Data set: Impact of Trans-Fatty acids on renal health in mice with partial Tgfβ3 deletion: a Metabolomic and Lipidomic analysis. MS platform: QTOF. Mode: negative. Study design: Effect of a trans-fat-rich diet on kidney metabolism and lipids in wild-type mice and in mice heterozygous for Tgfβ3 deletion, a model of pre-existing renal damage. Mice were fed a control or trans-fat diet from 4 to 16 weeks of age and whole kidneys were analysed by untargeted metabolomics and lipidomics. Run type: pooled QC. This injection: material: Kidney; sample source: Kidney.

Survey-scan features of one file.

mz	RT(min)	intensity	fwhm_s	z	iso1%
303.233	2.16	6.8e3	7	1	25
612.331	2.18	2.1e4	9	1	37
337.206	2.18	1.8e4	7	1	20
92.994	2.18	5.7e3	383	-	-
564.332	2.20	3.4e4	9	1	29
504.310	2.20	4.8e3	9	-	-
588.331	2.21	3.2e4	8	1	29
524.279	2.30	5.1e4	7	1	28
500.279	2.33	7.2e4	7	1	25
476.279	2.33	1.3e4	8	1	24
381.232	2.33	9.7e3	7	1	20
568.266	2.33	3.9e3	9	1	36
483.273	2.40	1.4e4	8	1	24
452.279	2.40	6.2e3	8	1	24
425.258	2.40	5.5e3	7	1	21
339.201	2.46	6.1e4	8	1	20
509.289	2.46	6.5e3	8	1	25
736.138	2.51	1.7e4	15	1	49
590.346	2.55	4.5e3	11	1	31
496.269	2.58	1.3e4	14	1	26
656.378	2.60	6.6e3	9	1	39
526.294	2.60	4.7e3	8	1	29
452.279	2.61	5.1e4	8	1	22
255.233	2.63	4.0e3	13	1	18
255.011	2.66	7.4e3	342	-	-
608.319	2.68	5.1e3	12	1	28
540.332	2.70	1.4e5	11	1	22
480.310	2.70	1.9e4	11	1	27
136.984	2.70	1.4e4	470	-	-
321.211	2.71	5.8e3	9	1	19
180.975	2.75	1.4e4	475	-	-
134.988	2.78	9.3e3	671	-	-
526.294	2.80	4.7e3	9	-	-
608.356	2.91	4.6e3	12	1	28
478.295	2.95	6.0e4	11	1	24
522.284	3.00	1.1e4	17	1	28
423.253	3.01	4.1e3	14	1	25
685.402	3.03	7.6e3	7	1	37
566.347	3.06	2.1e4	19	1	30
436.284	3.18	1.5e4	9	1	25
642.399	3.21	6.4e3	13	1	34
485.283	3.21	5.4e3	9	1	31
599.321	3.25	1.9e4	9	1	33
226.998	3.25	4.3e3	186	-	-
252.997	3.28	7.2e3	186	1	14
526.352	3.45	9.2e3	17	1	30
480.310	3.46	9.8e3	10	1	28
178.978	3.51	9.4e3	660	-	-
462.300	3.53	1.4e4	15	1	28
500.208	3.65	1.1e4	8	1	28
471.255	3.65	6.0e3	8	1	27
524.301	3.75	8.1e4	17	1	25
437.268	3.75	7.8e3	18	1	23
546.282	3.75	4.1e3	20	1	31
610.373	3.78	1.1e4	10	1	28
283.265	3.78	5.2e3	12	1	20
480.311	3.80	1.0e5	9	1	24
327.234	3.80	2.9e4	8	1	23
548.297	3.80	4.7e3	10	1	30
303.233	3.86	3.7e4	9	1	21
415.209	3.88	5.6e3	8	1	28
439.209	3.88	5.4e3	9	1	25
279.233	3.88	5.1e3	9	1	22
449.164	3.88	4.3e3	9	1	34
465.208	3.90	4.4e3	10	1	31
568.363	3.95	6.3e4	16	1	28
508.341	3.95	7.2e3	17	-	-
419.257	4.15	4.9e3	13	-	-
391.209	4.38	1.2e4	9	1	19
417.208	4.38	1.0e4	11	1	23
389.213	4.38	5.3e3	10	1	20
432.182	4.38	5.1e3	10	1	22
401.164	4.40	6.0e3	9	1	21
255.233	4.40	5.6e3	10	1	17
446.161	4.40	4.5e3	10	1	35
403.228	4.40	4.0e3	9	1	25
464.315	4.61	9.3e3	12	1	31
329.249	4.65	6.3e3	9	1	28
281.249	4.90	6.9e3	9	1	20
417.224	4.90	6.6e3	11	1	21
427.179	4.90	4.6e3	10	1	28
458.197	4.90	4.2e3	9	1	22
443.224	4.91	6.4e3	10	1	26
502.224	4.96	1.3e4	9	1	29
473.272	4.98	6.8e3	9	1	32
492.195	4.98	3.8e3	10	1	43
465.306	5.38	1.0e5	11	1	28
533.292	5.38	4.5e3	11	1	31
210.950	5.51	4.3e3	466	-	-
220.976	5.61	4.2e3	492	-	-
445.239	6.25	7.3e3	12	1	25
419.240	6.25	5.8e3	12	1	28
283.265	6.26	5.2e3	14	1	31
429.195	6.26	4.6e3	13	1	25
460.213	6.26	3.9e3	13	1	27
270.971	6.79	6.2e3	416	-	-
224.965	6.81	7.4e3	430	1	11
532.022	8.04	5.1e3	475	-	-
355.029	8.06	1.8e4	487	-	-
338.985	8.09	6.0e3	488	-	-
429.048	8.09	4.1e3	487	-	-
356.030	8.23	5.0e3	328	-	-
281.010	8.26	1.4e4	481	-	-
458.003	8.83	7.8e3	485	1	42
384.984	9.09	6.9e3	485	-	-
385.982	9.13	4.4e3	470	-	-
375.951	9.14	4.3e3	181	1	30
373.954	9.18	9.4e3	183	-	-
294.994	9.18	4.8e3	489	-	-
447.976	9.21	4.0e3	265	-	-
383.983	9.26	2.6e4	483	-	-
130.966	9.33	7.9e3	645	-	-
174.956	9.38	1.4e4	495	-	-
162.983	9.39	1.8e4	775	1	5
190.929	9.39	7.2e3	683	-	-
547.323	9.41	1.0e5	11	1	30
521.323	9.41	3.4e4	11	1	30
566.247	9.41	2.6e4	14	1	37
206.974	9.41	2.2e4	785	-	-
556.218	9.41	2.1e4	15	1	36
519.327	9.41	9.2e3	12	1	31
533.343	9.41	8.4e3	13	1	36
887.671	9.41	8.0e3	10	1	61
118.993	9.41	6.0e3	843	-	-
576.276	9.43	6.1e3	14	1	41
92.920	9.43	4.0e3	200	-	-
146.939	9.44	9.1e3	759	-	-
91.912	9.44	8.3e3	34	-	-
994.936	9.51	7.5e3	143	-	-
776.499	9.79	3.2e4	15	1	41
329.030	9.99	5.5e3	168	-	-
904.600	10.14	1.3e4	14	1	55
356.030	10.23	4.1e3	165	-	-
252.997	10.41	5.1e3	225	-	-
355.029	10.43	1.6e4	221	-	-
281.010	10.61	1.1e4	233	-	-
922.611	10.84	8.3e3	12	1	53
865.502	11.03	4.2e3	17	1	56
778.515	11.04	4.7e4	14	1	43
1068.668	11.09	6.6e3	12	1	62
817.501	11.21	4.6e3	31	1	52
255.010	11.21	4.5e3	224	-	-
769.502	11.21	4.2e3	36	-	-
745.551	11.34	8.1e4	27	1	41
813.537	11.34	6.2e3	29	1	48
906.616	11.36	2.0e4	13	1	49
384.984	11.53	7.8e3	249	-	-
299.936	11.68	3.8e3	238	-	-
733.550	11.69	6.2e3	24	1	51
338.984	11.74	6.7e3	248	-	-
447.976	11.81	4.2e3	238	-	-
375.951	11.88	4.8e3	161	-	-
254.937	11.89	4.1e3	167	-	-
328.956	11.91	4.4e3	156	-	-
458.003	11.94	9.3e3	246	-	-
373.954	11.98	1.1e4	159	-	-
744.563	12.09	7.0e3	12	-	-
580.495	12.18	2.9e4	15	1	36
679.412	12.19	4.4e3	20	1	41
819.515	12.33	5.6e3	28	1	49
309.964	12.34	9.2e3	257	1	21
385.981	12.34	4.3e3	250	-	-
774.528	12.36	3.8e3	55	-	-
294.994	12.38	4.5e3	251	-	-
878.514	12.43	5.4e3	22	1	47
828.095	12.43	4.1e3	256	-	-
894.497	12.43	3.9e3	25	1	70
747.569	12.44	6.6e5	23	1	44
815.554	12.44	4.0e4	23	1	43
687.545	12.44	1.6e4	22	1	44
799.532	12.44	3.8e3	27	-	-
893.494	12.48	9.6e3	23	-	-
737.535	12.48	4.5e3	20	-	-
892.488	12.49	9.3e3	24	-	-
771.518	12.51	6.5e3	34	-	-
760.492	12.53	7.4e3	27	1	48
877.523	12.53	3.9e3	27	-	-
606.039	12.54	4.1e3	252	-	-
881.519	12.58	2.8e4	16	1	48
264.966	12.58	4.5e3	265	-	-
833.518	12.64	1.6e4	18	1	45
712.492	12.64	4.6e3	29	1	45
736.492	12.68	1.6e4	24	1	46
857.519	12.71	5.6e4	15	1	47
719.486	12.79	4.4e3	31	1	42
750.530	12.94	9.0e3	34	-	-
532.021	12.98	5.7e3	247	-	-
383.983	12.99	2.8e4	249	-	-
848.546	12.99	8.9e3	33	-	-
751.533	13.03	3.8e3	35	1	31
235.943	13.08	4.6e3	783	-	-
824.544	13.14	1.1e4	30	1	50
849.549	13.14	4.9e3	34	-	-
809.522	13.16	1.4e4	16	1	55
786.508	13.21	1.9e4	21	1	51
745.503	13.26	1.7e4	23	1	43
769.502	13.26	4.2e3	26	1	47
800.544	13.28	1.7e4	37	1	45
127.870	13.28	4.9e3	74	-	-
750.582	13.29	8.1e3	20	-	-
125.873	13.31	6.4e3	248	-	-
773.580	13.33	6.9e3	26	1	51
860.536	13.33	6.4e3	20	1	33
874.560	13.38	1.7e4	26	1	53
859.533	13.38	1.3e4	20	-	-
808.549	13.41	1.2e4	28	-	-
671.398	13.41	8.6e3	12	1	39
599.501	13.41	5.5e3	13	1	43
582.512	13.43	1.1e5	11	1	34
681.427	13.43	1.8e4	13	1	42
572.482	13.43	5.7e3	11	1	37
536.505	13.43	5.4e3	13	1	39
650.497	13.44	3.9e3	13	1	41
883.535	13.46	4.8e4	20	1	49
758.497	13.61	4.3e3	20	1	42
776.546	13.63	8.7e4	20	1	41
782.498	13.64	4.2e4	21	1	44
773.534	13.64	4.2e3	23	-	-
867.540	13.66	5.8e3	16	1	59
830.495	13.68	1.3e4	13	1	50
762.510	13.69	2.1e5	12	1	41
192.993	13.69	9.5e3	787	-	-
986.533	13.71	5.5e3	18	1	57
850.563	13.74	5.2e5	19	1	47
918.547	13.74	2.4e4	19	1	53
1027.507	13.74	4.1e3	18	1	56
714.508	13.79	4.7e4	15	1	42
835.560	13.79	1.1e4	40	-	-
844.537	13.81	7.6e3	35	-	-
721.502	13.83	1.7e4	25	1	43
874.483	13.84	6.3e3	20	1	51
883.430	13.84	5.1e3	19	-	-
806.496	13.86	2.6e4	19	1	44
843.539	13.86	1.2e4	20	-	-
738.510	13.88	4.3e5	16	1	42
884.435	13.89	6.8e3	18	1	41
802.563	13.94	3.2e5	32	1	43
834.565	13.94	1.8e4	41	-	-
870.548	13.94	1.5e4	38	-	-
938.534	13.96	3.8e3	35	-	-
826.563	13.99	4.0e5	27	1	45
894.548	14.01	1.9e4	30	1	48
149.007	14.01	9.2e3	400	1	12
962.534	14.04	4.5e3	30	1	57
871.550	14.06	7.7e3	38	-	-
770.513	14.11	3.7e4	18	1	56
902.113	14.14	5.6e3	97	1	77
822.565	14.14	5.2e3	22	1	55
772.520	14.16	5.8e3	20	-	-
810.561	14.24	6.2e3	25	-	-
788.525	14.26	1.7e5	12	1	44
856.511	14.26	1.0e4	12	1	50
775.597	14.29	2.3e4	13	1	47
860.579	14.29	7.5e3	26	-	-
690.508	14.29	5.8e3	13	1	42
808.513	14.31	3.6e4	27	1	46
869.554	14.31	6.5e3	26	-	-
747.519	14.33	9.6e4	37	1	39
876.575	14.33	2.4e4	27	1	55
924.494	14.34	4.1e3	39	-	-
740.524	14.38	8.3e4	19	1	41
909.549	14.43	4.0e4	16	1	52
832.511	14.43	2.6e4	26	1	48
767.533	14.43	8.5e3	24	1	43
778.563	14.44	4.6e5	30	1	41
846.548	14.44	2.1e4	33	1	46
165.041	14.44	4.7e3	218	-	-
911.455	14.44	3.8e3	25	-	-
764.526	14.46	4.8e5	23	1	44
718.537	14.46	6.2e3	44	-	-
914.534	14.46	4.7e3	32	1	45
861.551	14.49	2.5e4	17	1	49
910.451	14.49	8.3e3	25	-	-
900.498	14.49	6.7e3	26	1	54
909.446	14.49	5.8e3	26	-	-
1044.932	14.53	3.8e3	265	-	-
885.553	14.59	4.6e5	17	1	48
953.536	14.63	1.2e4	20	1	50
896.562	14.69	6.4e3	32	1	49
746.514	14.71	1.4e5	14	-	-
828.577	14.71	1.1e5	32	1	45
814.500	14.71	7.8e3	15	1	65
791.540	14.73	4.3e3	13	1	59
921.565	14.73	3.9e3	35	-	-
752.524	14.74	1.1e4	13	1	49
852.577	14.76	1.2e5	35	1	46
762.565	14.76	1.1e4	32	1	44
920.561	14.78	7.2e3	37	-	-
760.513	14.81	6.7e3	28	1	46
790.509	14.84	1.2e4	15	1	48
699.516	14.86	5.8e3	25	-	-
722.515	14.88	2.1e5	15	1	41
868.441	14.88	4.0e3	16	1	46
810.562	14.91	1.3e4	20	1	47
716.524	14.93	2.5e4	19	1	44
698.513	14.93	1.3e4	25	-	-
836.584	14.98	4.0e5	26	1	49
904.568	14.98	1.9e4	28	1	54
982.518	14.99	3.8e3	36	-	-
872.563	15.03	1.5e4	31	1	51
972.554	15.03	4.4e3	29	-	-
776.557	15.04	4.8e3	35	-	-
804.578	15.06	3.1e5	27	1	42
801.612	15.06	5.1e3	22	1	61
940.549	15.06	4.0e3	32	-	-
772.530	15.19	1.8e5	20	1	53
788.580	15.19	1.7e4	34	1	43
840.516	15.19	1.1e4	22	1	54
813.582	15.21	1.7e4	27	-	-
918.458	15.21	4.2e3	21	1	44
610.542	15.23	4.7e3	12	1	41
887.565	15.24	5.6e4	18	1	48
908.504	15.24	5.0e3	23	-	-
775.540	15.28	4.8e3	26	-	-
812.577	15.29	4.0e4	27	-	-
786.529	15.29	2.8e4	20	1	44
900.498	15.31	4.7e3	18	1	55
955.452	15.31	4.1e3	22	-	-
810.532	15.34	3.1e5	17	1	43
910.456	15.34	4.3e3	22	-	-
832.510	15.36	1.7e4	18	1	50
860.583	15.36	1.1e4	37	1	56
725.531	15.43	6.1e3	19	-	-
790.541	15.44	1.3e5	11	1	45
748.530	15.44	1.0e5	19	1	44
858.525	15.44	8.5e3	12	1	52
816.516	15.46	7.5e3	18	1	49
862.596	15.48	4.2e4	24	1	52
911.563	15.49	5.6e3	16	1	53
742.540	15.51	8.5e4	14	1	43
225.026	15.53	4.4e3	227	-	-
239.060	15.59	9.5e3	379	-	-
766.543	15.61	1.0e6	19	1	47
834.527	15.61	6.7e4	22	1	46
912.467	15.61	1.7e4	21	1	46
902.514	15.61	1.4e4	23	1	46
911.461	15.61	1.3e4	21	-	-
896.497	15.61	4.6e3	22	-	-
914.533	15.61	4.1e3	19	1	59
900.515	15.61	3.8e3	21	-	-
980.455	15.63	4.7e3	26	1	50
897.491	15.63	4.3e3	21	-	-
224.029	15.66	6.8e3	296	-	-
223.028	15.73	3.2e4	329	-	-
91.022	15.74	5.6e3	270	-	-
764.581	15.79	2.6e4	41	1	42
832.597	15.79	1.7e4	40	1	22
808.605	15.79	8.3e3	62	-	-
899.580	15.79	4.6e3	42	-	-
922.578	15.84	1.0e4	37	1	55
854.593	15.86	1.7e5	30	1	47
886.606	15.86	7.7e3	18	1	69
814.591	15.86	4.9e3	81	1	50
830.593	15.88	1.3e5	37	1	44
1014.708	15.88	3.8e3	13	1	63
898.578	15.89	8.0e3	43	-	-
700.529	15.96	4.0e4	18	1	41
162.983	16.01	1.2e4	131	-	-
134.988	16.01	5.2e3	123	-	-
976.131	16.03	4.6e3	119	-	-
206.973	16.04	1.5e4	266	-	-
838.596	16.08	5.0e4	34	1	46
812.547	16.08	1.4e4	34	1	41
862.658	16.08	6.4e3	12	1	46
702.539	16.08	5.8e3	25	1	36
906.583	16.08	4.1e3	34	-	-
192.992	16.09	9.0e3	987	-	-
816.656	16.09	6.1e3	12	1	55
1005.052	16.18	5.9e3	11	2	103
878.602	16.19	7.3e4	17	1	49
753.474	16.19	1.0e4	17	1	42
946.586	16.21	4.1e3	19	1	57
803.628	16.23	2.4e4	21	1	52
772.398	16.23	4.7e3	22	1	49
727.475	16.24	4.9e3	16	1	44
774.546	16.39	1.8e5	15	1	47
910.518	16.39	3.9e3	20	1	65
792.557	16.41	2.9e4	15	1	48
842.531	16.41	1.4e4	16	1	48
977.132	16.41	3.8e3	124	-	-
790.597	16.43	5.8e4	42	1	43
806.591	16.43	2.6e4	34	1	46
780.557	16.46	6.4e3	18	1	49
788.546	16.49	3.6e4	32	1	45
726.544	16.54	2.0e4	23	1	45
750.546	16.58	2.0e5	16	1	42
856.602	16.58	2.3e4	79	1	45
886.521	16.59	4.4e3	17	-	-
896.473	16.59	4.0e3	17	1	49
744.555	16.61	2.0e4	17	1	47
818.532	16.61	1.5e4	17	1	46
881.609	16.73	8.2e3	60	-	-
780.492	16.74	4.8e3	17	1	29
798.413	16.78	6.4e3	19	1	47
779.489	16.79	1.0e4	18	-	-
99.926	16.79	1.0e4	1296	-	-
840.607	16.79	7.0e3	97	-	-
753.490	16.79	5.1e3	18	1	44
753.558	16.79	4.6e3	36	1	27
808.442	16.79	4.3e3	18	1	53
